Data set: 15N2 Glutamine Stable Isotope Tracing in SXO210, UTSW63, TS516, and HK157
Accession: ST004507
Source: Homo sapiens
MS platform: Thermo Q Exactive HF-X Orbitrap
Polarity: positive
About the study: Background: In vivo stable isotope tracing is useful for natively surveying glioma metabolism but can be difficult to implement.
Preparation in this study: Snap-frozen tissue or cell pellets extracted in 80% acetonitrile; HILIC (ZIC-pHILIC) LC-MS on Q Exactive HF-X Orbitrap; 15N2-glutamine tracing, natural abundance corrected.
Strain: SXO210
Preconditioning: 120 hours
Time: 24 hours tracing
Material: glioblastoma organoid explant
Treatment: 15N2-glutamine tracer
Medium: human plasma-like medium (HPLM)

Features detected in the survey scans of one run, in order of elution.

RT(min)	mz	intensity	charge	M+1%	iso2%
13.43	91.054	2.8e5	-	-	-
13.43	297.081	1.1e5	-	-	-
13.43	207.017	8.8e4	-	-	-
13.43	212.164	8.0e4	-	-	-
13.45	132.076	7.1e5	-	-	-
13.45	129.065	6.0e5	-	-	-
13.45	127.050	5.8e5	-	-	-
13.45	76.039	4.4e5	-	-	-
13.45	104.107	4.0e5	-	-	-
13.45	136.061	3.8e5	-	-	-
13.45	168.068	3.3e5	-	-	-
13.45	143.081	2.8e5	-	-	-
13.45	111.055	2.4e5	-	-	-
13.45	162.112	1.9e5	-	-	-
13.45	111.091	1.2e5	-	-	-
13.45	97.076	1.0e5	-	-	-
13.45	199.038	1.0e5	-	-	-
13.45	160.096	7.1e4	-	-	-
13.45	159.112	7.0e4	-	-	-
13.45	117.066	6.9e4	-	-	-
13.45	85.076	6.9e4	-	-	-
13.45	100.039	6.1e4	-	-	-
13.45	387.148	6.0e4	-	-	-
13.45	159.076	5.8e4	-	-	-
13.45	121.065	5.5e4	-	-	-
13.45	75.055	5.3e4	-	-	-
13.45	153.064	4.0e4	-	-	-
13.47	149.023	1.2e6	-	-	-
13.47	186.123	2.1e5	-	-	-
13.47	194.102	2.0e5	-	-	-
13.47	99.055	1.9e5	-	-	-
13.47	212.089	1.8e5	1	20	-
13.47	89.071	1.5e5	-	-	-
13.47	194.153	1.3e5	-	-	-
13.47	193.001	1.2e5	-	-	-
13.47	297.081	1.1e5	-	-	-
13.47	172.132	1.1e5	-	-	-
13.47	128.070	9.9e4	-	-	-
13.47	193.133	9.0e4	-	-	-
13.47	118.083	8.6e4	-	-	-
13.47	156.990	6.0e4	-	-	-
13.47	126.022	5.9e4	-	-	-
13.47	206.066	5.5e4	-	-	-
13.47	131.118	5.2e4	-	-	-
13.47	232.979	5.1e4	-	-	-
13.47	432.278	5.1e4	-	-	-
13.47	212.077	5.0e4	-	-	-
13.47	230.174	4.7e4	-	-	-
13.47	209.153	4.7e4	-	-	-
13.47	172.096	4.6e4	-	-	-
13.47	212.107	4.4e4	-	-	-
13.47	150.146	3.7e4	-	-	-
13.47	357.007	3.5e4	-	-	-
13.49	134.117	2.9e5	-	-	-
13.49	113.071	2.4e5	-	-	-
13.49	458.345	1.4e5	1	26	-
13.49	202.180	9.1e4	-	-	-
13.49	195.122	8.4e4	-	-	-
13.49	212.112	7.9e4	-	-	-
13.49	142.097	7.0e4	-	-	-
13.49	245.112	6.0e4	-	-	-
13.49	137.070	5.4e4	-	-	-
13.49	634.450	5.3e4	-	-	-
13.49	97.065	5.2e4	-	-	-
13.49	192.014	4.9e4	-	-	-
13.49	496.866	3.8e4	-	-	-
13.49	476.304	3.5e4	-	-	-
13.49	198.185	3.3e4	-	-	-
13.51	249.122	4.7e4	-	-	-
13.53	86.060	1.9e5	-	-	-
13.53	465.145	6.9e4	-	-	-
13.53	304.899	4.6e4	-	-	-
13.53	121.101	3.1e4	-	-	-
13.55	128.953	3.6e5	-	-	-
13.55	448.115	1.1e5	-	-	-
13.55	74.061	6.6e4	-	-	-
13.55	105.074	6.3e4	-	-	-
13.55	165.065	4.8e4	-	-	-
13.55	238.128	3.5e4	-	-	-
13.57	234.076	9.2e5	-	-	-
13.57	214.090	6.7e5	-	-	-
13.57	250.050	6.7e5	-	-	-
13.57	228.195	3.9e5	-	-	-
13.57	122.078	2.1e5	-	-	-
13.57	104.016	2.1e5	-	-	-
13.57	212.088	1.8e5	-	-	-
13.57	109.076	1.4e5	-	-	-
13.57	212.152	1.2e5	-	-	-
13.57	81.045	9.7e4	-	-	-
13.57	403.182	7.9e4	-	-	-
13.57	212.120	7.0e4	-	-	-
13.57	177.086	6.8e4	-	-	-
13.57	158.922	4.9e4	-	-	-
13.57	211.168	4.8e4	-	-	-
13.57	389.229	4.7e4	-	-	-
13.57	98.060	4.2e4	-	-	-
13.57	139.112	3.8e4	-	-	-
13.58	114.066	6.6e5	-	-	-
13.58	212.098	3.7e5	-	-	-
13.58	132.076	2.0e5	-	-	-
